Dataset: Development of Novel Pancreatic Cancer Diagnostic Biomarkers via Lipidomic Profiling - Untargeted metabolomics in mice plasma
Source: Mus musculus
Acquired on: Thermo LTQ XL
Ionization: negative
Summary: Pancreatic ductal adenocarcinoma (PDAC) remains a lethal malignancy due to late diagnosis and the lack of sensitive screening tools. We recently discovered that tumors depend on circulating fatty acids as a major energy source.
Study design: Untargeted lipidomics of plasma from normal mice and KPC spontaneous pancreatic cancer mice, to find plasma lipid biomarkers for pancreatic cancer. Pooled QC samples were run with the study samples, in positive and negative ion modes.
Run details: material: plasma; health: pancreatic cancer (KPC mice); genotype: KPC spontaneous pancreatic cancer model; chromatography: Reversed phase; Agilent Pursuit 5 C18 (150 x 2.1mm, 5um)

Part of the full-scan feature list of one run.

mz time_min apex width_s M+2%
115.312 6.27 5.7e4 7 -
366.335 6.28 4.2e5 5 -
77.191 6.28 4.1e4 5 -
93.401 6.28 3.8e4 4 -
473.354 6.31 6.1e4 4 -
257.210 6.32 3.9e4 12 -
397.366 6.33 4.1e4 5 -
760.552 6.33 3.9e4 3 -
201.148 6.33 3.0e4 6 -
411.381 6.34 4.5e4 9 -
229.179 6.34 3.8e4 7 -
77.196 6.35 4.1e4 5 -
380.351 6.43 2.3e6 6 3
471.374 6.43 4.6e4 4 -
336.361 6.44 6.7e4 5 -
515.364 6.46 1.5e6 6 5
115.321 6.47 5.1e4 12 -
744.558 6.48 2.6e5 5 -
77.201 6.48 3.8e4 6 -
93.409 6.48 3.5e4 5 -
800.539 6.49 6.8e4 7 -
173.117 6.54 3.2e4 13 -
824.538 6.56 2.3e4 4 -
172.966 6.57 2.3e5 39 -
850.553 6.57 2.8e4 4 -
299.257 6.57 2.7e4 13 -
465.301 6.58 3.0e4 7 -
257.210 6.59 2.5e4 15 -
271.226 6.59 2.5e4 12 -
138.019 6.60 2.4e4 9 -
243.195 6.60 2.4e4 9 -
200.997 6.60 2.2e4 9 -
250.143 6.61 6.8e4 65 -
826.554 6.64 5.7e4 6 -
206.987 6.65 2.2e4 3 -
192.972 6.69 3.5e4 18 -
160.946 6.69 2.9e4 22 -
423.300 6.69 2.3e4 3 -
487.406 6.69 2.2e4 3 -
77.205 6.70 2.8e4 15 -
145.967 6.72 3.4e4 6 -
229.024 6.72 2.5e4 37 -
411.381 6.72 2.2e4 3 -
425.397 6.72 2.0e4 3 -
313.272 6.72 1.9e4 4 -
747.559 6.74 1.3e5 6 -
171.019 6.80 1.5e4 6 -
138.019 6.81 1.8e4 4 -
850.554 6.82 5.2e4 8 -
425.397 6.83 1.6e4 5 -
102.975 6.84 1.6e5 19 -
513.347 6.85 5.6e4 6 -
539.346 6.85 2.5e4 4 -
186.981 6.88 1.0e5 19 -
115.326 6.88 3.5e4 5 -
206.987 6.88 3.4e4 10 -
762.502 6.89 9.9e4 6 -
174.961 6.89 7.7e4 16 -
327.231 6.89 2.1e4 3 -
356.278 6.93 3.0e4 5 -
77.196 6.94 2.0e4 7 -
93.407 6.94 1.8e4 4 -
582.505 6.96 1.9e5 6 -
826.555 6.96 5.9e4 7 -
536.501 6.96 2.0e4 4 -
738.503 7.03 4.2e4 5 -
303.231 7.03 1.2e4 6 -
115.313 7.04 2.5e4 5 -
77.195 7.04 1.8e4 4 -
110.984 7.05 4.5e4 23 -
802.554 7.08 6.6e4 12 14
764.517 7.12 2.3e4 7 -
714.503 7.16 4.0e4 6 -
115.309 7.16 2.4e4 4 -
77.191 7.16 1.7e4 6 -
279.231 7.16 1.1e4 3 -
828.570 7.26 6.7e4 7 -
186.981 7.27 1.1e5 5 -
206.987 7.27 4.4e4 3 -
174.961 7.28 1.2e5 6 -
192.972 7.29 6.3e4 3 -
160.946 7.30 6.5e4 3 -
747.510 7.30 6.4e4 5 -
746.507 7.33 1.5e5 6 -
740.518 7.33 1.2e5 4 -
521.328 7.33 2.1e5 8 -
112.985 7.33 1.6e5 4 -
411.381 7.33 1.5e5 6 -
439.412 7.33 1.3e5 10 -
355.319 7.33 1.3e5 6 -
271.226 7.33 1.2e5 11 -
257.210 7.33 1.1e5 6 -
243.195 7.33 1.1e5 3 -
115.305 7.35 2.0e5 2 -
495.319 7.37 5.5e5 8 -
772.524 7.37 1.4e5 4 -
469.321 7.38 8.6e5 7 -
313.272 7.38 1.7e5 11 -
299.257 7.38 1.7e5 11 -
285.242 7.38 1.4e5 6 -
